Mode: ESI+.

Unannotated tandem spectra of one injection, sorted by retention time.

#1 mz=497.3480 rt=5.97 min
[497.3435,999]  [495.2936,204]
[184.0729,169]  [495.7956,112]
[494.3027,104]  [227.2008,60]
[494.7989,50]  [307.2618,43]
[123.1208,40]  [153.1293,36]
[133.0845,32]  [480.3651,29]
[323.2566,27]  [177.1112,27]
[109.0659,26]  [280.0933,26]
[477.3524,22]  [479.3299,21]
[221.1370,20]  [97.0659,19]
[373.2288,19]  [481.3342,18]
[111.0829,18]  [260.1884,17]
[293.2154,17]  [327.1887,17]
[436.3459,17]  [89.0644,17]

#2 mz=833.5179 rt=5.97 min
[833.5187,999]  [737.5151,91]
[831.5217,87]  [830.4778,83]
[199.1347,65]  [201.1129,65]
[89.0599,62]  [831.9915,62]
[233.0729,59]  [831.9198,57]
[409.2949,56]  [830.9678,55]
[829.5016,51]  [227.1279,50]
[173.1246,49]  [719.4702,42]
[385.1866,41]  [563.8234,40]
[608.3598,40]  [317.2135,39]
[567.3089,38]  [676.9119,38]
[738.4940,38]  [830.8295,38]
[831.5836,38]  [731.9460,37]
[465.2259,36]  [507.2534,36]

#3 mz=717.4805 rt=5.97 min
[717.4785,999]  [714.9246,243]
[715.4312,163]  [714.4343,154]
[715.9332,113]  [307.2616,94]
[215.1252,63]  [184.0763,59]
[211.1381,48]  [323.2538,45]
[177.1125,44]  [134.0876,42]
[199.1331,40]  [619.4297,38]
[679.4218,38]  [347.1696,37]
[700.4447,37]  [714.3113,37]
[327.1943,36]  [337.1982,36]
[714.4879,36]  [546.3199,35]
[598.3448,35]  [123.1179,35]
[321.1249,34]  [470.7553,34]
[173.0711,33]  [213.1098,33]

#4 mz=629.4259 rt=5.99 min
[629.4252,999]  [626.3751,288]
[626.8773,225]  [627.3822,171]
[627.8820,74]  [81.0725,40]
[211.1487,32]  [321.2492,29]
[143.1060,26]  [221.1370,25]
[268.1059,24]  [625.8883,24]
[317.1987,24]  [323.2601,24]
[149.1324,23]  [121.0637,21]
[133.0830,21]  [403.1884,20]
[611.4186,20]  [307.2618,20]
[578.8768,19]  [602.8677,19]
[177.1100,19]  [207.0562,18]
[232.0974,17]  [331.1585,17]
[517.3585,17]  [269.1807,17]

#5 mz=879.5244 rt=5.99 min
[877.5488,999]  [879.5330,779]
[876.5135,86]  [781.5143,69]
[133.0869,68]  [199.1265,57]
[877.4425,56]  [849.4923,43]
[875.5081,42]

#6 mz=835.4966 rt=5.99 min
[835.5073,999]  [833.5220,976]
[833.4321,143]  [832.4658,101]
[833.9926,71]  [833.9405,63]
[737.5229,62]  [307.2563,61]
[831.5063,61]  [831.4583,57]
[227.1306,55]  [337.2166,53]
[831.5563,52]  [415.2532,49]
[245.1346,47]  [819.4662,46]
[241.1476,43]  [737.4600,43]
[739.5087,43]  [559.3416,42]
[830.9961,41]  [833.0031,41]
[365.1986,40]  [89.0601,39]
[117.0651,39]  [588.7347,39]
[719.4885,39]

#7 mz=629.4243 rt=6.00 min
[629.4228,999]  [626.3784,194]
[627.3823,164]  [626.8775,89]
[307.2617,52]  [627.8810,51]
[133.0844,31]  [323.2538,19]
[89.0613,18]  [177.1178,18]
[604.3710,17]  [279.2287,17]
[623.3853,16]  [105.0699,16]
[331.1686,16]  [272.1280,13]
[308.2658,13]  [309.1866,13]
[335.2220,13]  [622.8663,13]
[221.1349,12]  [125.0976,12]
[423.2794,12]  [201.1056,12]
[201.1499,11]  [627.4744,11]
[215.1248,11]  [274.0889,11]

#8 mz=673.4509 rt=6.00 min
[673.4513,999]  [671.4060,167]
[670.8950,104]  [670.4063,96]
[133.0866,47]  [671.9084,34]
[307.2627,33]  [467.3206,24]
[303.1957,22]  [162.1355,22]
[655.4529,22]  [245.1361,21]
[385.1764,20]  [665.3930,20]
[171.0995,20]  [199.0965,20]
[308.2637,20]  [461.2538,20]
[659.4116,20]  [379.2406,19]
[323.2454,18]  [335.2118,18]
[89.0591,18]  [337.2370,18]
[170.9974,18]  [195.1401,18]
[169.1232,17]  [319.2173,17]

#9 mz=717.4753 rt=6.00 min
[717.4774,999]  [715.4396,162]
[714.9248,145]  [337.1990,104]
[714.4344,98]  [307.2652,61]
[199.1346,60]  [476.2647,42]
[437.2911,41]  [227.1218,40]
[393.2692,37]  [215.1310,37]
[385.1758,36]  [615.3006,36]
[715.9244,36]  [659.4202,33]
[706.4119,33]  [245.1396,32]
[558.2596,32]  [627.3073,32]
[287.1437,31]  [135.0933,30]
[232.1109,30]  [243.1662,30]
[305.1678,30]  [177.1147,30]
[153.0567,28]  [257.1562,28]

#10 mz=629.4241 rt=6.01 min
[629.4206,999]  [627.3774,139]
[626.3741,133]  [626.8764,63]
[323.2570,50]  [307.2650,46]
[627.8707,43]  [215.1256,28]
[89.0622,25]  [133.0850,24]
[99.0459,21]  [619.8853,20]
[337.2418,19]  [237.1385,18]
[381.2774,16]  [346.2149,15]
[611.3677,15]  [609.4200,14]
[227.2014,14]  [626.4398,14]
[309.2746,14]  [431.2740,13]
[626.0485,13]  [440.2558,12]
[125.0976,12]  [171.1184,12]
[308.2667,12]  [615.3333,12]

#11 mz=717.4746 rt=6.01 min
[717.4742,999]  [714.4227,113]
[715.4221,101]  [714.9171,63]
[307.2617,59]  [715.5107,51]
[177.1177,46]  [337.2108,46]
[715.9041,44]  [199.1346,37]
[419.2378,30]  [713.4704,29]
[133.0877,28]  [321.2417,27]
[385.1823,27]  [714.0726,27]
[619.7875,25]  [95.0858,24]
[173.1168,23]  [189.0798,23]
[513.3184,22]  [215.1197,21]
[715.3538,21]  [169.0917,21]
[576.3316,20]  [178.1150,19]
[214.1337,18]  [359.2011,18]

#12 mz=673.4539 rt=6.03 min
[673.4506,999]  [671.3979,112]
[670.8978,84]  [671.4429,83]
[670.3995,70]  [307.2638,69]
[671.9100,59]  [670.4493,41]
[308.2605,23]  [89.0605,22]
[215.1461,21]  [121.1020,19]
[273.1903,18]  [133.0851,17]
[319.1790,17]  [415.2556,16]
[655.4070,16]  [177.1042,16]
[451.3217,16]  [97.1034,15]
[635.3866,15]  [309.2817,15]
[525.2986,15]  [656.3947,15]
[245.1450,14]  [309.7177,13]
[653.4038,13]  [670.5099,13]

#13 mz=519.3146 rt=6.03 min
[227.2012,999]  [517.2994,903]
[517.3799,785]  [516.3029,637]
[184.0733,545]  [516.8056,366]
[245.1352,310]  [102.0691,297]
[481.3396,297]  [221.1199,266]
[166.0878,253]  [104.1023,240]
[489.8077,236]  [227.1248,218]
[499.3654,209]  [171.1058,205]
[323.2570,196]  [137.1344,187]
[307.2657,187]  [517.8135,187]
[516.3733,179]  [328.6906,153]
[508.2921,153]  [103.0404,148]
[89.0643,144]  [124.9971,144]
[160.1142,140]  [215.1169,140]

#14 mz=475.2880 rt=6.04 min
[475.2864,999]  [473.3441,217]
[227.2011,207]  [472.7806,139]
[473.2872,125]  [151.1476,72]
[133.0874,67]  [472.3290,57]
[133.0998,56]  [473.7656,52]
[472.2560,51]  [89.0605,50]
[457.3080,46]  [228.2082,42]
[147.1198,41]  [455.1862,41]
[131.0866,39]  [197.1446,38]
[455.3617,38]  [163.1464,37]
[339.2004,37]  [429.3362,37]
[455.3238,37]  [221.1425,36]
[361.1951,36]  [454.1589,36]
[441.3643,35]  [183.1737,34]

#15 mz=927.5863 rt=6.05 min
[927.5840,999]  [923.5621,183]
[924.5049,145]  [924.5830,109]
[925.5999,98]  [925.5605,71]
[749.4236,43]  [369.1931,42]
[568.3126,39]  [923.9990,38]
[241.1430,37]  [186.1375,36]
[215.0730,36]  [915.9263,36]
[925.5033,36]  [183.1147,35]
[279.2526,34]  [538.0764,34]
[566.8602,34]  [772.3412,34]
[199.1340,33]  [678.8931,33]
[756.4399,33]  [925.1142,33]
[385.1688,32]  [533.2873,32]
[757.4173,32]  [895.9180,32]

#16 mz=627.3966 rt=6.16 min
[627.3890,999]  [624.0388,366]
[625.3849,159]  [624.3755,141]
[624.8806,110]  [133.0882,87]
[325.2716,85]  [308.2611,67]
[625.8564,64]  [307.2645,60]
[623.0193,58]  [625.0236,47]
[610.4400,45]  [153.1283,44]
[217.1916,44]  [395.2538,44]
[611.4239,43]  [169.1178,39]
[177.1173,39]  [151.1149,38]
[215.1280,38]  [533.4036,37]
[125.0910,36]  [462.3596,36]
[409.3224,35]  [317.1997,35]
[89.0622,34]  [128.0802,34]

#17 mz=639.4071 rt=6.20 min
[639.4072,999]  [307.2616,43]
[637.3961,37]  [553.2983,35]
[637.3595,27]  [177.1143,23]
[133.0881,19]  [303.1424,18]
[95.0861,17]  [541.8528,16]
[555.2950,15]  [621.4487,15]
[184.0729,14]  [600.8383,14]
[323.2637,13]  [372.2046,13]
[127.0377,13]  [155.0611,13]
[325.2695,13]  [331.1697,12]
[636.3174,12]  [620.3860,12]
[554.2958,12]  [593.2159,12]
[215.1270,12]  [636.3536,12]
[637.8757,12]  [123.0767,11]

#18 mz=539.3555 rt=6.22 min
[539.3533,999]  [89.0589,46]
[133.0841,40]  [536.3198,36]
[537.3420,33]  [325.2726,32]
[536.8282,30]  [95.0829,20]
[195.1234,20]  [165.1673,16]
[109.0955,15]  [383.2246,14]
[493.2679,14]  [521.3463,14]
[189.1679,13]  [123.0365,12]
[143.0944,12]  [221.1376,12]
[343.2606,12]  [404.2531,12]
[489.7554,12]  [215.0900,12]
[254.0955,12]  [254.1621,12]
[459.3542,12]  [210.1169,11]
[299.1466,11]  [490.2317,11]

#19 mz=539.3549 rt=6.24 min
[539.3525,999]  [536.3209,51]
[537.3441,45]  [537.3057,33]
[325.2760,31]  [133.0877,27]
[536.8179,26]  [537.8262,25]
[89.0602,25]  [307.2648,24]
[278.1268,23]  [97.1001,17]
[81.0721,17]  [530.3548,17]
[199.1147,16]  [83.0862,14]
[365.1743,14]  [247.1194,14]
[245.2363,12]  [335.1523,12]
[471.2608,11]  [275.1837,11]
[326.2738,11]  [355.1832,11]
[189.1109,10]  [272.1515,10]
[485.1523,10]  [113.0621,10]

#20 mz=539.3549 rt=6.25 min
[539.3549,999]  [537.3515,37]
[307.2647,37]  [536.3234,32]
[89.0618,30]  [325.2809,29]
[536.8203,23]  [133.0843,22]
[87.0436,18]  [117.0716,17]
[435.2922,15]  [325.2179,14]
[519.3318,14]  [95.0463,13]
[107.0786,13]  [195.1358,13]
[295.1601,13]  [126.1088,12]
[232.1306,12]  [536.2808,12]
[412.2531,12]  [139.0426,12]
[467.2260,12]  [537.8236,11]
[199.1290,11]  [211.1724,11]
[233.1505,11]  [330.1502,11]

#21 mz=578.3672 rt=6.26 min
[578.3628,999]  [89.0603,144]
[177.1130,124]  [575.4086,122]
[133.0866,120]  [575.3514,80]
[575.8668,74]  [576.4044,64]
[576.3802,61]  [567.3633,58]
[323.2578,56]  [307.2616,46]
[221.1394,42]  [561.4039,38]
[567.8843,33]  [576.3244,29]
[155.0996,25]  [232.1275,25]
[169.1959,24]  [119.0870,21]
[265.1607,18]  [199.1304,16]
[563.8747,16]  [289.1570,16]
[569.3174,15]  [135.0952,15]
[272.1985,14]  [308.2602,14]

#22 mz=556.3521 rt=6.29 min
[556.3509,999]  [553.3388,140]
[89.0607,89]  [133.0847,61]
[553.8472,59]  [177.1131,51]
[554.3525,49]  [545.8607,40]
[371.2261,32]  [102.0685,31]
[307.2670,31]  [124.0789,24]
[461.2638,22]  [155.0994,21]
[545.3580,20]  [144.0782,20]
[254.1407,19]  [377.2071,18]
[232.1314,18]  [360.2538,18]
[210.1152,17]  [472.2924,16]
[166.0853,12]  [333.1889,12]
[265.1649,12]  [496.2120,12]
[243.1569,11]  [294.2140,11]

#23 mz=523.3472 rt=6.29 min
[133.0864,999]  [177.1129,720]
[188.1032,635]  [166.0903,610]
[89.0608,524]  [144.0796,432]
[520.3214,341]  [85.0994,336]
[232.1301,329]  [521.3160,244]
[521.3558,223]  [520.8115,216]
[184.0747,213]  [439.2544,206]
[243.1515,186]  [521.8256,178]
[213.2178,171]  [333.1871,166]
[272.2015,163]  [178.1214,156]
[428.2689,151]  [102.0680,143]
[257.2469,143]  [201.1646,133]
[221.1414,128]  [507.3648,128]
[468.3280,125]  [134.0885,123]

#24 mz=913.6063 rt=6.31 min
[913.6068,999]  [909.6455,22]
[910.6561,16]  [911.5362,9]
[89.0631,8]  [307.2634,8]
[909.5726,7]  [909.7039,7]
[131.0856,6]  [911.6642,5]

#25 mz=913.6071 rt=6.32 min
[913.6066,999]  [909.6517,30]
[910.6472,13]  [133.0846,9]
[910.5605,7]  [911.5717,6]

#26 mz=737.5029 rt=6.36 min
[737.5031,999]  [734.5567,9]

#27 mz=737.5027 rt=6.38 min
[737.5017,999]  [734.5594,5]

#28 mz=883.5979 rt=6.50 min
[883.5972,999]  [881.5892,34]
[879.6514,16]  [879.6216,15]
[321.2455,12]  [880.6392,12]
[882.0366,11]  [275.1981,10]
[880.5801,9]  [215.1240,9]
[89.0588,9]  [880.5472,9]
[409.1620,8]  [879.5155,7]
[439.2704,7]  [880.9914,6]
[307.2647,6]  [871.5480,6]
[239.1632,5]  [240.1442,5]
[871.0908,5]  [325.2134,5]

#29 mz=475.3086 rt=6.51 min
[473.3448,999]  [475.3046,398]
[89.0592,86]  [133.0860,46]

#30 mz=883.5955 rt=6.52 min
[883.5956,999]  [879.6319,23]
[881.5859,13]  [881.6468,10]
[880.6469,10]  [880.5425,8]
[881.4709,7]  [879.5524,7]
[881.0890,7]  [816.5471,6]
[89.0574,6]  [133.0889,5]
[215.1257,5]  [879.4995,5]
[237.1496,5]

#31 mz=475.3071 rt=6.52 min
[473.3464,999]  [475.3063,678]
[472.2960,67]  [89.0618,57]
[472.7895,48]  [177.1128,46]
[133.0868,46]

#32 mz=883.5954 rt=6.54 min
[883.5948,999]  [880.6407,14]
[879.5997,11]  [89.0577,10]
[881.5814,9]  [819.1479,7]
[881.4771,7]  [879.5497,7]
[133.0872,7]  [881.5192,6]
[879.5096,6]  [880.5942,6]
[880.5549,5]  [131.0841,5]

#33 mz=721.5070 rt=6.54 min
[721.5071,999]  [718.4691,83]
[717.4750,45]  [719.4378,42]
[719.4911,42]  [717.9585,19]
[133.0896,10]  [333.1948,10]
[184.0726,8]  [718.9365,8]
[325.2722,8]  [347.2104,8]
[177.1020,7]  [719.9346,6]
[338.1802,6]  [707.4184,6]
[215.1336,6]  [472.9375,6]
[592.3446,6]  [683.4020,6]
[293.2085,5]  [501.3304,5]
[89.0655,5]  [117.0922,5]
[342.2600,5]  [479.3342,5]
[228.0839,5]  [279.2182,5]

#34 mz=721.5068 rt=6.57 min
[721.5073,999]  [718.4760,46]
[719.4870,41]  [719.4238,21]
[133.0855,16]  [717.9432,12]
[717.4811,8]  [199.1342,8]
[177.1089,7]  [184.0742,7]
[307.2635,7]  [215.1308,7]
[581.3040,6]  [718.9433,5]
[441.2859,5]  [718.5683,5]
[717.7531,5]

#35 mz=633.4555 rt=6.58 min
[633.4564,999]  [630.4244,97]
[631.4271,69]  [629.8992,34]
[177.1121,26]  [133.0868,26]
[89.0613,18]  [631.3781,16]
[629.3991,12]  [257.2462,9]
[265.1693,8]  [625.9079,8]
[215.1285,7]  [308.2740,7]
[307.2756,7]  [405.2350,7]
[301.2716,7]  [85.1016,6]
[261.1391,6]  [271.2722,6]
[239.1495,6]  [323.7191,6]
[199.1286,6]  [147.0984,5]
[481.2568,5]  [631.9407,5]
[111.1184,5]  [541.8188,5]

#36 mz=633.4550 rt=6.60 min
[633.4545,999]  [631.4241,59]
[630.4194,59]  [629.4271,30]
[89.0603,27]  [133.0866,16]
[629.9074,14]  [630.9057,13]
[307.2645,11]  [630.4825,10]
[625.4119,9]  [85.1028,9]
[245.2343,8]  [221.1354,8]
[625.9215,8]  [155.1021,7]
[301.2694,7]  [87.0460,7]
[569.3337,7]  [117.0915,6]
[325.2722,6]  [184.0947,6]
[345.2130,6]  [615.8625,6]
[113.1363,6]  [161.1167,6]
[305.1750,6]  [388.1988,6]

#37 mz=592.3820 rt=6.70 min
[592.3800,999]  [589.4285,925]
[590.4319,420]  [89.0605,124]
[133.0854,81]  [589.8867,55]
[177.1140,45]

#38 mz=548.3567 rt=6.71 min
[548.3535,999]  [545.4017,861]
[546.4042,340]  [133.0849,103]
[89.0601,90]  [177.1095,90]

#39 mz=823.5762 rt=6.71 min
[823.5753,999]  [820.0158,51]
[819.5160,43]  [820.5231,35]
[819.6126,16]  [821.5251,15]
[821.4727,11]  [821.6387,10]
[177.1074,9]  [541.3942,9]
[821.0178,8]  [820.6329,7]
[349.1955,6]  [133.0834,6]
[821.4180,6]  [523.8275,6]
[323.2597,5]  [502.4324,5]
[171.0484,5]  [804.5634,5]
[820.9548,5]  [387.2950,5]
[463.2575,5]  [489.1840,5]

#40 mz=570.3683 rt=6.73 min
[570.3663,999]  [89.0601,137]
[133.0866,87]  [177.1118,83]
[568.3854,52]  [567.8832,46]
[567.3636,36]  [271.2645,35]
[553.4293,32]  [221.1358,28]
[559.8824,24]  [99.1206,18]
[117.0935,18]  [175.0944,16]
[327.2010,14]  [169.1962,14]
[554.4312,14]  [301.7162,13]
[315.2867,13]  [102.0670,12]
[124.0774,12]  [183.2102,11]
[188.1053,11]  [227.2356,11]
[265.1624,10]  [272.2660,10]
[162.1079,10]  [90.0633,9]

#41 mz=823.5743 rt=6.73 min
[823.5745,999]  [820.0157,43]
[819.5178,33]  [820.5213,31]
[819.6315,19]  [821.5485,16]
[821.0245,14]  [820.6205,9]
[184.0730,8]  [133.0850,7]
[820.4730,7]  [821.4779,6]
[88.0472,6]  [125.1296,5]
[413.7650,5]

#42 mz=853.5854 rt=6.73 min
[853.5858,999]  [849.6314,19]
[850.6351,12]  [851.5800,9]
[849.9858,9]  [307.2604,8]
[850.0453,6]  [851.6337,6]
[851.0266,5]

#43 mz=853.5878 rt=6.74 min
[853.5846,999]  [849.5626,11]
[849.6367,11]  [850.6379,11]
[851.5161,9]  [850.0259,6]
[850.5301,5]

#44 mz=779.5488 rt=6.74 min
[779.5484,999]  [775.9930,76]
[775.4962,48]  [776.4952,33]
[777.5419,15]  [775.5985,14]
[777.0139,8]  [215.1247,7]
[552.3044,7]  [86.1009,6]
[177.1104,5]  [132.0814,5]
[184.0750,5]  [776.6490,5]
[153.0879,5]  [721.5064,5]
[759.4794,5]  [133.0879,5]
[244.1638,5]  [732.9778,5]
[731.4379,5]  [774.9982,5]
[776.5950,5]

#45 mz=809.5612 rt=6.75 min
[809.5585,999]  [805.6014,12]
[807.5169,10]  [89.0603,7]
[807.9924,7]  [805.4932,6]
[177.1116,6]  [215.1239,5]

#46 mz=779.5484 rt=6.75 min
[779.5486,999]  [775.9951,65]
[775.4908,31]  [776.4961,27]
[777.5338,14]  [777.4902,13]
[776.9946,11]  [775.6028,11]
[89.0616,9]  [776.5923,9]
[117.0880,6]  [552.3376,6]
[572.3668,5]  [304.2188,5]

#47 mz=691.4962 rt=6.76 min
[691.4964,999]  [687.9414,156]
[688.4402,103]  [687.4434,36]
[689.4622,27]  [688.9405,14]
[177.1113,12]  [133.0841,11]
[117.0919,11]  [89.0591,11]
[178.1149,8]  [675.4604,7]
[85.0971,7]  [228.1273,7]
[470.2811,7]  [276.1525,7]
[265.1651,6]

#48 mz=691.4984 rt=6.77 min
[691.4963,999]  [687.9424,112]
[688.4406,100]  [688.9474,42]
[133.0871,21]  [687.4374,20]
[689.4788,19]  [89.0597,17]
[265.1642,10]  [689.4313,9]
[177.1138,7]  [85.1019,6]
[113.1305,6]  [199.1292,6]
[485.2875,6]  [323.2535,6]
[227.1228,5]  [228.1327,5]
[284.2639,5]  [689.9294,5]

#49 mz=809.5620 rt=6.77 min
[809.5585,999]  [805.5994,17]
[807.5347,10]  [805.5126,8]
[806.5950,8]  [807.4874,7]
[87.0464,6]  [806.5287,5]
[432.2267,5]

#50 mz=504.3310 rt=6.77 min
[504.3278,999]  [501.3761,508]
[502.3800,259]  [133.0863,155]
[89.0605,144]  [177.1137,92]
[501.8203,72]  [502.3345,51]
[221.1387,41]  [85.1034,37]
[271.2666,24]  [493.3381,22]
[99.1176,21]  [155.1010,21]

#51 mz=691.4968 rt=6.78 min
[691.4968,999]  [687.9410,242]
[688.4447,123]  [688.9473,49]
[687.4379,27]  [689.4357,20]
[89.0598,18]  [689.4826,17]
[133.0855,14]  [177.1123,13]
